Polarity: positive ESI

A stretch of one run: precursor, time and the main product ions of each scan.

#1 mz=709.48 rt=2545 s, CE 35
ProductMz	INTENSITY
597.41	100

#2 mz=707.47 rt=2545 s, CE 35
ProductMz	INTENSITY
595.53	100
613.54	6
689.43	4

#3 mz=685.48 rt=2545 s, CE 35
ProductMz	INTENSITY
195.01	35
249.28	30
293.42	18
338.21	17
353.20	18
429.18	30
447.20	38
449.24	7
473.51	10
483.47	8
491.15	24
514.34	33
531.36	15
551.41	18
573.31	80
587.41	100
591.52	20
599.44	34
605.56	61
621.39	19
625.80	15
626.80	11
667.23	41
685.59	14

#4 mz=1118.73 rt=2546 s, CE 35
ProductMz	INTENSITY
524.30	64
695.26	71
763.56	22
877.52	19
890.60	30
983.27	100
989.26	52
1091.79	30

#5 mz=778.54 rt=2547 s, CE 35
ProductMz	INTENSITY
371.72	3
408.44	4
500.45	100
518.50	17
595.55	9
616.47	8
647.13	8
648.14	7
656.00	19
665.76	6
723.41	10
733.38	9

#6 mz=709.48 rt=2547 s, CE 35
ProductMz	INTENSITY
597.36	100

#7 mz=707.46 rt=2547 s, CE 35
ProductMz	INTENSITY
339.51	5
471.00	4
520.39	4
521.56	6
573.68	7
595.47	100
613.48	8
689.36	7

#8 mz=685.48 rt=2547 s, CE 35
ProductMz	INTENSITY
253.20	41
285.29	21
293.09	41
317.14	22
349.19	21
351.13	32
367.04	29
373.27	31
407.03	12
415.02	70
429.49	37
474.02	45
479.62	54
521.32	47
525.25	100
535.49	12
567.92	17
572.82	9
573.50	83
587.46	35
605.15	11
613.90	43
626.03	42
628.15	64
649.28	11
666.65	47
667.27	30
668.18	15

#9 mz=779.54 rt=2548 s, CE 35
ProductMz	INTENSITY
225.22	12
317.43	6
340.10	7
399.15	20
429.56	16
438.25	10
469.25	11
497.66	3
499.08	7
500.36	87
501.38	100
518.40	73
519.37	24
547.97	23
595.29	6
596.78	3
609.47	8
641.52	5
663.31	5
665.36	12
667.48	67
680.47	6
681.38	9
727.81	31
774.22	7

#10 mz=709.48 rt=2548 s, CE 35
ProductMz	INTENSITY
596.31	6
597.56	100

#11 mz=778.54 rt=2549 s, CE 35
ProductMz	INTENSITY
280.96	10
326.22	6
371.63	8
395.43	8
465.59	7
467.98	7
498.11	8
500.35	100
504.82	4
518.33	59
571.38	9
590.54	4
595.28	8
598.01	7
615.45	9
616.28	13
631.91	11
648.60	9
666.61	44
667.61	5
709.12	15

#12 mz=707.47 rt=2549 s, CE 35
ProductMz	INTENSITY
317.11	4
465.49	3
521.16	6
573.64	4
595.46	100
609.40	7
613.61	4
675.55	6
689.49	5

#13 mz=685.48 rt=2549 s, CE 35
ProductMz	INTENSITY
279.07	29
309.12	18
341.44	12
368.82	16
399.42	10
421.15	5
429.10	11
433.24	7
442.75	17
447.23	40
527.05	10
531.43	10
555.53	15
560.29	4
572.67	15
573.46	100
587.13	89
593.48	22
605.56	33
622.01	32
625.63	8
627.32	15
629.28	12
667.10	18
667.95	5

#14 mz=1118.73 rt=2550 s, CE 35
ProductMz	INTENSITY
373.41	14
506.20	30
524.31	100
633.10	13
777.77	12
859.69	24
877.44	28
962.56	49
980.70	32
1007.59	31
1075.62	6
1091.46	30
1099.73	12

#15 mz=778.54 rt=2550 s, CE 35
ProductMz	INTENSITY
279.33	4
281.13	6
290.21	12
339.15	23
341.30	3
423.26	5
497.19	3
500.26	100
518.33	38
541.48	11
576.46	4
595.47	5
598.60	12
619.79	6
660.52	5
663.05	7
665.44	23
680.25	7
754.83	15
760.41	24

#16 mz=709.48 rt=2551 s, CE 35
ProductMz	INTENSITY
596.52	18
597.53	100

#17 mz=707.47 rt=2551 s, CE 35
ProductMz	INTENSITY
451.28	4
539.69	4
595.48	100
609.33	5
613.65	10
689.54	7

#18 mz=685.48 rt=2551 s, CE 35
ProductMz	INTENSITY
222.97	17
225.21	10
229.28	10
265.31	6
275.35	7
279.19	48
279.98	11
291.01	9
317.26	10
342.13	8
373.32	7
406.26	16
406.99	15
409.10	6
426.24	8
443.89	11
464.64	13
473.42	22
507.26	14
565.99	17
573.25	67
587.47	100
625.64	10
627.32	25
635.46	21
649.64	10
666.71	34
667.51	30

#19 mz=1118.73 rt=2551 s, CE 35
ProductMz	INTENSITY
405.25	29
442.38	47
485.46	21
753.56	100
763.54	93
815.68	50
833.38	30
881.86	39
910.52	72
973.23	11
1007.17	47
1090.41	57
1102.23	16

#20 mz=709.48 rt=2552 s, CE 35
ProductMz	INTENSITY
596.57	18
597.51	100
691.43	4

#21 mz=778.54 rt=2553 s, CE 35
ProductMz	INTENSITY
346.18	26
500.47	100
501.12	13
518.18	59
589.53	18
616.71	11
621.63	8
661.92	8
666.83	13
759.48	23
760.46	10

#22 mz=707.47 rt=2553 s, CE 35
ProductMz	INTENSITY
521.54	3
595.51	100
613.54	4

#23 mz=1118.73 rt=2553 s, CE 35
ProductMz	INTENSITY
501.47	72
621.30	32
832.70	40
876.68	17
910.69	24
990.73	24
1090.41	100
1091.80	46

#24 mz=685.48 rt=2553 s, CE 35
ProductMz	INTENSITY
195.26	17
202.22	9
249.25	12
279.33	24
313.24	12
317.37	5
361.52	7
371.15	5
405.23	24
415.33	5
429.00	84
445.07	11
447.14	16
469.12	7
472.97	18
474.48	14
479.01	15
483.49	11
573.26	100
579.31	13
587.28	56
605.54	34
625.97	6
649.57	7
658.33	15
667.47	16

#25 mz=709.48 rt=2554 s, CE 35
ProductMz	INTENSITY
596.97	28
597.65	100

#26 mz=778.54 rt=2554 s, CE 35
ProductMz	INTENSITY
282.17	9
332.08	6
364.37	4
385.35	4
387.44	13
413.37	6
500.32	100
518.14	50
537.24	7
595.72	12
632.19	5
650.71	4
665.56	10
666.50	8
679.59	12
734.19	5
741.82	8
746.12	6
759.74	16

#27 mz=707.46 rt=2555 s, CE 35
ProductMz	INTENSITY
503.51	3
521.31	3
595.54	100
613.46	5
689.21	6

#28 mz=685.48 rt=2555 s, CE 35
ProductMz	INTENSITY
211.61	14
213.01	9
222.02	8
261.24	37
272.02	29
317.48	66
334.37	22
336.01	14
349.31	19
355.07	36
356.54	37
366.11	15
368.50	31
388.10	39
391.75	13
405.28	21
407.18	20
429.10	12
473.14	20
509.38	8
513.56	27
547.38	14
573.70	65
587.60	100
626.56	31
627.57	16
667.58	63
668.95	10

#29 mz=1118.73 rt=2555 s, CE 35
ProductMz	INTENSITY
602.72	51
808.44	19
836.91	25
910.23	24
961.50	52
990.47	95
1000.58	85
1006.32	71
1008.87	100
1063.79	29
1075.82	85
1091.60	94
1100.45	30
1101.44	22

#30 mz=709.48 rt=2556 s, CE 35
ProductMz	INTENSITY
597.43	100

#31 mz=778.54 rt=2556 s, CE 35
ProductMz	INTENSITY
235.33	8
429.73	12
500.45	100
518.30	80
523.37	5
585.45	6
595.64	14
625.47	9
633.47	6
647.87	3
665.74	35
666.63	7
733.26	4
734.52	16
759.48	5
760.48	15

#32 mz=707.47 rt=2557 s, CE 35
ProductMz	INTENSITY
539.55	4
595.44	100
609.51	3
613.54	7
675.41	5
689.31	3

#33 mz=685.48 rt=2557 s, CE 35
ProductMz	INTENSITY
202.96	5
248.28	19
279.03	9
317.47	10
370.18	7
386.66	15
404.38	3
425.49	7
429.38	24
446.46	11
447.19	23
482.18	6
484.36	9
521.58	10
531.70	9
555.34	5
573.50	100
586.86	7
587.49	20
591.81	6
605.43	4
621.17	10
626.70	21
637.38	12
666.88	6
667.85	34

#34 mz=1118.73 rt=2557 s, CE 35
ProductMz	INTENSITY
524.23	27
544.39	61
606.83	74
675.57	30
816.84	20
832.27	15
862.70	14
895.62	26
905.62	5
944.65	18
948.94	88
962.64	100
978.25	23
1008.83	50
1060.51	77
1091.36	78

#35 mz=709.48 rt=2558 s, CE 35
ProductMz	INTENSITY
597.42	100

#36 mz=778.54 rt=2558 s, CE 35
ProductMz	INTENSITY
243.49	12
281.16	24
283.22	4
286.15	19
441.06	6
441.79	7
500.44	96
501.19	12
514.43	16
518.28	100
519.03	15
548.38	32
554.71	42
565.34	13
605.49	8
631.20	17
631.91	15
634.11	19
665.36	32
666.62	25
699.41	12
731.99	20
759.27	16
760.19	51

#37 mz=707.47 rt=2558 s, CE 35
ProductMz	INTENSITY
577.55	3
595.47	100
613.61	7

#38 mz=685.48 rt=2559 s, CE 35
ProductMz	INTENSITY
243.26	8
264.93	14
277.10	14
292.26	18
317.48	16
341.44	16
349.68	20
355.11	13
373.23	6
387.91	6
397.29	29
404.85	18
407.08	100
425.46	19
471.39	7
506.82	10
548.04	19
557.59	8
573.68	26
587.33	37
591.21	11
605.52	27
626.39	47
667.51	26

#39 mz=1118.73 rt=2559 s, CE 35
ProductMz	INTENSITY
779.22	69
794.65	100
819.47	26
893.71	46
956.27	70
1019.52	65
1091.61	65
1100.36	76

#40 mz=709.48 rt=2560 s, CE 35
ProductMz	INTENSITY
596.42	10
597.56	100

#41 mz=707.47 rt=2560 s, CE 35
ProductMz	INTENSITY
521.36	7
559.41	6
577.60	4
595.50	100
609.41	3
613.52	16
671.79	3
689.34	5

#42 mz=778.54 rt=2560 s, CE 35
ProductMz	INTENSITY
319.51	14
355.07	11
375.37	12
385.78	7
388.49	13
437.30	21
444.24	19
470.13	10
500.45	100
511.21	6
518.51	97
549.48	10
617.28	11
647.97	19
665.54	6
666.36	16
680.47	25
692.26	10
742.30	3
759.51	9
760.57	27

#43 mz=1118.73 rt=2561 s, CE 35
ProductMz	INTENSITY
540.57	48
600.56	33
736.48	26
791.52	74
828.82	37
956.87	20
960.46	19
1091.62	100

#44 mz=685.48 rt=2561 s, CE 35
ProductMz	INTENSITY
195.29	10
208.26	31
233.10	5
279.23	58
289.25	4
296.95	10
311.43	13
317.39	58
357.52	9
372.77	9
376.99	12
394.79	7
403.32	12
405.74	17
406.72	21
415.16	12
418.07	43
429.13	58
479.42	17
539.49	50
573.49	100
585.68	9
587.48	57
591.50	26
597.42	12
626.38	21
627.38	39
667.30	15

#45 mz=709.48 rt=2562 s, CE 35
ProductMz	INTENSITY
597.41	100

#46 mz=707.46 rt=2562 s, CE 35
ProductMz	INTENSITY
521.49	3
595.53	100
613.63	4
689.42	5

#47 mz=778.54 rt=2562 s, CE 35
ProductMz	INTENSITY
341.12	5
342.21	6
444.30	5
455.60	3
500.41	100
518.26	50
574.67	7
575.56	4
609.33	8
647.42	6
666.61	14
680.33	11
697.40	7
734.19	5
742.05	6
760.04	17

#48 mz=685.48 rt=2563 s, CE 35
ProductMz	INTENSITY
261.03	19
279.19	87
289.92	10
299.01	19
305.25	28
313.77	77
345.32	24
355.49	24
371.25	19
377.45	30
407.21	41
428.79	27
447.29	39
472.95	24
526.00	46
564.96	28
569.49	26
573.52	14
587.54	54
600.72	37
603.16	11
605.56	71
628.97	24
653.58	52
658.32	22
666.40	100
668.40	44

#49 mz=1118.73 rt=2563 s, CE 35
ProductMz	INTENSITY
602.20	43
644.50	80
680.89	100
693.48	92
797.55	45
806.21	12
909.46	17
915.14	21
918.45	29
920.65	56
943.94	33
951.26	20
971.46	25
989.19	59
1001.32	23
1008.61	11
1068.58	48
1091.21	23

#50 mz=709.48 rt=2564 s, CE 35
ProductMz	INTENSITY
596.66	15
597.52	100

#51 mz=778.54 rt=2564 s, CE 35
ProductMz	INTENSITY
268.16	8
281.08	11
333.22	24
357.14	8
430.27	18
479.31	10
500.43	62
518.25	100
520.00	11
520.62	5
548.47	6
552.37	11
553.83	18
573.98	5
613.37	3
614.18	11
651.32	11
665.29	21
666.34	62
680.19	22
742.95	7
745.13	4
755.46	10
759.94	34
